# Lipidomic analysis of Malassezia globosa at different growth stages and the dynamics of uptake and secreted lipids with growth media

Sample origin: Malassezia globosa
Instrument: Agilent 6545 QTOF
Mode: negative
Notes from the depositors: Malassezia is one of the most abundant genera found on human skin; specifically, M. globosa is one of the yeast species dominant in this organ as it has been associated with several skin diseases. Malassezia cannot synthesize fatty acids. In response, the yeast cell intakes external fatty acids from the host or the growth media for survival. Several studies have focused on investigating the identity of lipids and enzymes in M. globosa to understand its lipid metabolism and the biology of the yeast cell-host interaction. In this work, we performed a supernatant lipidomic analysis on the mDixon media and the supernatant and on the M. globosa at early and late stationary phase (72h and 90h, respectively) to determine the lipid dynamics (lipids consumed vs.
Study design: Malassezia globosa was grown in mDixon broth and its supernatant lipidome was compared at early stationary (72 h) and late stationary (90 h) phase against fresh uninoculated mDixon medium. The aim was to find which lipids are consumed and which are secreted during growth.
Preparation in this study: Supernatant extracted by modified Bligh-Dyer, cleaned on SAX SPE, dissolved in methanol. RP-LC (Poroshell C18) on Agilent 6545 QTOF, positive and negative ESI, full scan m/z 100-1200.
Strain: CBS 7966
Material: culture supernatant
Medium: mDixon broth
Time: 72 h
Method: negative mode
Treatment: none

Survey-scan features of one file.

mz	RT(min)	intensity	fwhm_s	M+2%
815.718	1.25	7.3e4	2	-
407.390	1.25	7.1e4	4	-
407.414	1.25	3.5e4	2	-
859.577	1.25	1.1e4	3	-
293.177	1.25	6.1e3	4	-
858.580	1.25	2.9e3	3	-
407.256	1.25	1.0e4	4	-
1231.844	1.25	5.2e3	4	-
815.579	1.26	5.0e5	5	-
470.277	1.26	5.2e4	3	-
456.296	1.26	6.1e3	3	-
701.466	1.26	5.8e3	3	-
733.474	1.26	4.5e3	5	-
505.252	1.26	3.7e3	3	-
719.459	1.26	3.5e3	5	-
505.180	1.26	3.3e3	3	75
492.297	1.26	3.3e3	4	-
841.566	1.26	1.7e4	4	-
462.324	1.26	1.0e4	3	7
840.569	1.26	3.9e3	4	-
747.490	1.26	3.0e3	5	-
451.289	1.27	6.9e3	7	-
521.276	1.27	4.9e3	5	-
838.584	1.28	2.8e3	4	-
912.585	1.28	2.5e3	4	-
884.592	1.28	1.5e5	2	18
537.291	1.28	3.0e3	3	-
133.009	1.28	2.6e3	4	-
476.304	1.29	3.0e5	3	6
539.299	1.29	3.0e4	3	9
512.280	1.29	8.6e3	3	48
906.572	1.29	4.2e3	3	24
430.297	1.29	3.8e3	3	-
953.613	1.29	8.1e4	2	21
590.297	1.29	7.0e3	3	-
502.300	1.29	3.4e3	2	31
788.479	1.29	3.2e3	3	22
497.294	1.29	3.0e3	6	-
139.007	1.29	2.6e3	3	-
802.495	1.30	4.2e3	3	22
925.617	1.30	3.3e3	2	26
966.001	1.34	1.1e5	55	-
476.337	1.35	3.4e3	3	-
490.319	1.36	8.7e3	3	13
495.309	1.37	8.5e3	3	9
476.318	1.37	6.5e3	3	20
432.314	1.38	2.3e5	3	5
865.633	1.38	2.2e4	2	19
389.271	1.38	3.2e3	3	-
546.307	1.38	6.7e3	3	-
520.328	1.38	3.7e3	3	17
435.277	1.40	8.3e3	4	-
437.292	1.40	5.5e3	3	8
479.340	1.40	3.6e3	3	-
391.287	1.40	2.7e4	4	5
492.334	1.41	5.2e3	3	-
215.166	1.41	5.1e3	3	-
249.150	1.47	3.1e3	3	-
265.149	1.54	1.9e5	2	5
701.433	1.54	5.0e4	2	13
492.335	1.54	4.0e4	3	7
758.491	1.54	2.2e4	2	14
555.330	1.54	3.1e3	3	-
333.208	1.54	2.7e3	3	-
435.278	1.55	3.9e5	3	5
871.560	1.55	1.2e5	2	15
481.282	1.55	6.2e4	3	7
277.145	1.55	4.0e4	3	3
713.429	1.55	1.3e4	2	12
498.272	1.55	9.3e3	3	11
928.617	1.55	7.0e3	2	25
893.541	1.55	6.4e3	3	21
325.186	1.55	6.1e3	3	-
549.271	1.55	5.8e3	4	-
339.201	1.55	3.5e3	4	-
897.556	1.55	3.3e3	3	32
471.253	1.55	1.4e4	3	38
479.284	1.55	5.6e3	3	-
313.239	1.55	2.6e3	4	-
311.170	1.56	3.7e3	3	-
119.036	1.60	4.3e3	57	-
449.293	1.62	3.2e3	2	-
982.990	1.69	3.0e3	15	-
134.865	1.70	1.1e4	196	-
508.329	1.74	3.8e3	3	-
389.271	1.76	1.5e4	4	-
248.972	1.77	3.6e3	46	-
451.308	1.79	1.2e4	3	-
125.900	1.80	2.6e3	27	-
435.294	1.86	2.9e3	3	-
437.292	1.87	1.3e5	3	5
391.287	1.87	6.3e4	3	4
783.579	1.87	1.4e4	2	21
325.186	1.87	3.1e3	4	-
465.287	1.90	3.5e3	3	18
419.282	1.90	3.1e3	3	-
123.902	1.94	4.4e3	7	-
982.990	1.95	2.6e3	5	-
112.986	2.01	9.8e3	11	-
313.240	2.01	4.9e3	4	-
717.479	2.01	7.5e3	4	-
421.228	2.01	4.0e3	5	-
852.567	2.01	3.6e3	4	-
139.007	2.01	3.5e3	5	-
293.180	2.02	6.1e3	5	-
481.299	2.02	5.6e3	4	12
434.297	2.02	4.8e3	5	-
309.175	2.02	4.4e3	5	-
505.281	2.02	3.5e3	6	-
353.202	2.02	2.8e3	5	-
325.186	2.02	3.1e4	5	-
805.561	2.02	1.3e4	4	18
454.282	2.02	1.3e4	4	5
827.587	2.02	8.2e3	4	-
821.535	2.02	3.0e3	4	24
393.330	2.02	2.9e3	3	-
275.170	2.02	2.8e3	4	-
131.014	2.02	2.5e3	11	-
391.291	2.03	5.0e5	6	-
783.584	2.03	4.9e5	4	-
784.585	2.03	4.3e5	3	6
392.291	2.03	3.8e5	4	2
437.293	2.03	2.5e5	4	5
427.264	2.03	5.6e4	4	32
311.170	2.03	3.0e4	4	-
435.294	2.03	1.8e4	5	-
1183.860	2.03	1.1e4	3	38
808.580	2.03	9.1e3	3	-
265.149	2.03	7.3e3	5	-
703.464	2.03	6.2e3	4	-
579.299	2.03	4.6e3	3	26
463.289	2.03	4.5e3	5	11
505.297	2.03	3.9e3	4	-
578.301	2.03	3.7e3	3	-
507.295	2.03	3.3e3	4	-
480.303	2.03	3.1e3	5	-
506.297	2.03	2.9e3	4	-
504.300	2.03	2.5e3	3	-
809.577	2.03	4.4e4	3	20
551.288	2.03	4.8e3	4	-
337.207	2.03	3.2e3	5	-
489.304	2.03	3.0e3	4	-
459.273	2.03	2.7e3	5	-
489.186	2.03	2.5e3	4	68
467.303	2.04	1.5e4	3	7
813.590	2.04	1.1e4	3	17
731.495	2.04	5.0e3	4	21
838.586	2.04	3.5e3	3	-
471.271	2.04	2.9e3	6	-
550.291	2.04	2.9e3	4	-
479.301	2.05	3.8e3	6	-
339.201	2.05	2.3e4	4	9
326.189	2.05	7.3e3	4	-
297.154	2.05	5.3e3	4	-
704.467	2.05	3.0e3	4	-
457.274	2.06	2.9e3	4	-
460.308	2.09	6.6e3	3	-
430.298	2.11	6.8e3	7	-
968.005	2.13	4.4e3	55	-
315.255	2.13	3.0e3	4	-
136.862	2.20	4.8e3	72	-
132.868	2.21	1.1e4	249	-
334.240	2.23	6.8e3	3	-
358.240	2.25	3.0e3	2	-
310.240	2.54	4.7e3	4	-
591.356	2.56	1.8e4	4	10
854.580	2.71	4.3e3	4	18
465.287	2.79	5.2e3	3	-
419.282	2.87	6.5e4	4	5
298.240	2.88	3.0e3	3	-
336.256	3.03	2.1e4	4	4
360.256	3.05	4.1e3	4	-
982.990	3.19	3.1e3	42	-
386.271	3.30	3.3e3	3	-
291.198	3.34	2.9e3	4	-
169.834	3.55	2.6e3	9	-
435.313	3.60	2.6e3	4	-
172.830	3.64	2.7e3	5	-
312.256	3.75	9.7e4	4	3
112.986	3.75	9.9e3	6	-
451.308	3.77	2.5e3	3	-
271.229	4.10	2.2e4	5	4
297.226	4.12	2.5e3	3	-
338.272	4.25	6.6e4	4	4
326.271	4.45	4.4e3	4	-
271.229	4.46	4.6e3	5	-
338.271	4.46	4.3e3	4	-
838.585	4.60	3.9e3	4	24
297.245	4.69	5.9e3	5	-
326.271	4.77	3.4e3	4	-
838.586	4.78	4.4e3	4	20
352.287	4.97	3.0e3	3	-
297.245	5.08	3.5e3	6	-
170.833	5.16	3.3e3	76	-
168.836	5.17	3.3e3	5	-
285.245	5.19	4.0e3	5	-
797.559	5.28	4.1e3	4	24
1033.988	5.34	8.7e4	98	-
340.287	5.92	4.1e4	4	4
339.234	6.13	1.3e4	3	4
327.234	6.20	3.5e3	3	-
283.265	6.24	4.3e3	12	-
325.257	6.26	2.7e3	3	-
413.272	6.26	3.5e3	4	-
299.260	6.27	2.8e4	4	4
412.274	6.27	2.6e3	4	-
339.201	6.43	5.2e3	4	-
325.185	6.44	5.3e3	5	-
311.170	6.44	3.7e3	4	-
968.005	6.45	4.2e3	57	-
303.234	6.48	9.2e3	4	-
170.833	6.54	2.8e3	12	-
299.260	6.56	5.6e3	3	-
822.590	6.57	6.0e3	3	22
203.016	6.62	4.7e3	49	-
279.234	6.66	1.1e4	3	-
329.250	6.71	3.2e3	2	-
131.014	6.86	6.8e3	50	-
202.019	6.96	4.4e3	40	-
781.564	6.99	5.1e3	3	32
204.018	6.99	4.5e3	50	-
175.004	7.00	4.1e3	20	-
205.014	7.12	5.2e3	50	-
487.310	7.12	4.0e3	30	-
157.015	7.13	2.8e3	42	-
174.007	7.16	2.9e3	26	-
982.990	7.19	2.9e3	37	-
130.017	7.21	5.1e3	50	-
130.996	7.22	5.2e3	48	-
130.000	7.22	2.9e3	35	-
159.009	7.23	1.2e4	51	-
158.012	7.25	8.4e3	87	-
417.324	7.31	3.2e3	5	-
305.250	7.32	4.0e3	3	-
382.335	7.32	2.5e3	2	-
511.476	7.32	4.0e3	3	-
337.206	7.32	2.9e3	3	-
255.234	7.33	1.9e5	3	2
325.185	7.33	1.7e4	3	6
311.170	7.33	1.2e4	3	6
339.201	7.33	1.1e4	3	6
415.251	7.33	7.8e3	2	13
437.311	7.33	5.4e3	3	-
409.280	7.33	3.7e3	3	-
414.254	7.33	7.0e3	2	-
293.179	7.33	6.4e3	3	-
387.239	7.33	4.2e3	3	-
265.148	7.33	3.4e3	2	-
597.475	7.33	3.4e3	2	15
421.228	7.33	3.2e3	3	-
625.486	7.33	2.8e3	2	41
745.613	7.34	2.9e3	4	-
423.295	7.35	4.1e3	3	-
131.014	7.41	6.2e3	9	-
487.310	7.41	4.7e3	9	-
205.014	7.41	6.0e3	9	-
175.003	7.42	2.6e3	8	-
203.016	7.42	4.5e3	9	-
158.012	7.44	8.3e3	9	-
486.313	7.45	2.6e3	9	-
130.000	7.45	2.8e3	9	-
132.868	7.46	2.9e3	9	-
159.009	7.47	1.1e4	9	-
130.996	7.47	5.1e3	9	-
130.017	7.48	4.5e3	9	-
202.019	7.48	3.3e3	9	-
204.018	7.50	3.7e3	9	-
441.267	7.53	3.5e3	4	-
293.178	7.53	2.7e3	4	-
223.028	7.53	3.0e3	3	-
417.323	7.54	3.1e3	3	-
311.170	7.54	3.0e3	4	-
281.250	7.55	1.4e5	3	-
325.185	7.55	4.9e3	3	-
283.261	7.55	3.7e3	3	-
165.041	7.55	3.2e3	3	-
239.060	7.55	2.7e3	3	18
313.079	7.55	4.6e3	3	-
339.201	7.55	3.0e3	3	-
134.865	7.60	2.9e3	32	-
1033.988	7.61	8.4e4	111	-
175.003	7.61	3.8e3	65	-
204.018	7.65	4.6e3	67	-
157.015	7.68	3.1e3	35	-
726.533	7.72	6.7e3	4	16
746.616	7.79	3.4e3	22	-
745.612	7.87	6.3e3	25	-
132.868	7.91	3.1e3	9	-
982.990	8.11	2.8e3	64	-
702.534	8.29	3.6e4	4	12
203.016	8.33	5.1e3	66	-
708.523	8.36	3.8e3	4	13
202.019	8.40	4.8e3	66	-
728.549	8.46	2.5e4	4	15
174.007	8.51	3.0e3	14	-
130.000	8.59	3.1e3	18	-
658.507	8.66	3.0e3	4	-
165.041	8.68	3.9e3	3	-
283.265	8.68	3.2e4	3	2
443.283	8.69	3.7e3	3	25
661.441	8.69	4.1e3	3	20
174.007	8.81	2.6e3	9	-
710.539	8.81	3.4e3	4	-
684.522	8.84	4.4e3	4	-
165.041	8.86	3.0e3	4	-
479.358	8.87	4.0e3	4	13
325.185	8.88	2.6e3	10	-
417.324	8.89	2.7e3	5	-
311.170	8.89	2.6e3	6	-
710.539	9.11	1.2e4	4	13
1033.988	9.42	8.4e4	108	-
730.565	9.47	5.2e3	4	19
686.539	9.60	2.6e4	4	15
712.554	9.73	1.5e4	4	12
982.990	9.81	3.3e3	28	-
754.526	9.91	3.5e3	5	16
686.539	9.92	8.6e4	4	11
749.534	9.92	3.5e3	3	14
514.326	9.92	3.5e3	6	-
1374.083	9.92	3.2e3	4	44
712.555	10.07	4.8e4	4	14
780.541	10.08	2.7e3	3	19
1033.988	10.12	8.4e4	83	-
645.512	10.14	8.7e3	4	12
671.528	10.34	9.0e3	4	14
202.019	11.16	5.1e3	435	-
714.570	11.34	5.9e3	5	-
715.573	11.35	3.3e3	5	-
653.517	11.72	7.4e3	5	-
730.621	11.84	3.9e3	9	-
729.618	11.86	7.9e3	8	-
670.544	11.95	7.6e3	5	-
696.560	11.96	3.9e3	5	-
1033.988	12.08	8.9e4	77	-
1034.991	12.10	1.8e4	77	-
249.021	12.27	2.7e3	5	-
675.522	12.61	4.2e3	5	16
701.538	12.75	4.2e3	5	17
629.517	12.76	3.7e4	5	-
655.533	12.91	3.5e4	5	12
1175.779	13.07	9.4e3	5	37
233.009	13.17	3.0e3	2	-
203.016	13.28	5.2e3	73	-
1033.988	13.41	8.6e4	89	-
133.010	13.67	3.1e3	4	-
1027.869	13.88	7.2e3	5	26
607.461	14.17	2.9e3	6	-
657.549	14.36	6.0e3	5	-
1033.988	14.86	9.1e4	74	-
147.009	14.91	2.8e3	3	-
174.007	15.06	3.2e3	14	-
157.015	15.11	3.5e3	38	-
103.002	15.11	2.7e3	17	-
249.021	15.11	2.7e3	2	-
133.009	15.12	2.7e3	4	-
130.017	15.15	7.0e3	146	-
175.003	15.15	4.9e3	46	-
325.185	15.16	3.2e3	10	-
745.612	15.16	2.7e3	7	-
187.003	15.17	3.6e3	11	-
131.014	15.17	9.0e3	528	-
205.014	15.18	5.5e3	117	-
159.009	15.21	1.4e4	529	-
158.012	15.22	1.1e4	529	-
130.996	15.27	1.1e4	212	-
514.326	16.48	5.4e3	164	-
1033.988	16.49	8.7e4	110	-
311.170	16.49	3.1e3	20	-
232.013	16.51	2.7e3	5	-
488.313	16.53	1.4e4	238	-
529.465	16.53	5.5e3	7	-
233.009	16.54	3.2e3	6	-
531.318	16.60	3.4e3	172	-
239.060	16.70	2.9e3	4	-
143.901	16.86	3.8e3	13	-
130.000	17.06	5.4e3	227	-
515.323	17.17	7.5e3	235	-
713.623	17.17	3.2e3	6	25
104.997	17.26	2.7e3	37	-
516.324	17.29	3.5e3	116	-
174.007	17.53	2.9e3	32	-
104.997	17.96	2.6e3	8	-
756.537	18.13	2.7e3	4	-
485.317	18.14	3.5e3	86	-
685.547	18.14	4.0e3	6	-
754.536	18.14	2.8e3	6	-
755.534	18.16	5.1e3	6	-
1011.875	18.29	2.7e3	5	-
132.923	18.37	2.7e3	12	-
461.311	18.44	4.0e3	53	-
239.060	18.47	3.3e3	6	-
165.041	18.48	2.7e3	7	-
1011.874	18.93	3.8e3	7	-
205.014	19.20	3.0e3	29	-
223.029	19.24	2.5e3	5	-
239.060	19.25	4.2e3	4	-
516.324	19.33	3.0e3	39	-
531.318	19.36	2.8e3	43	-
103.002	19.41	3.2e3	8	-
461.311	19.49	4.2e3	47	-
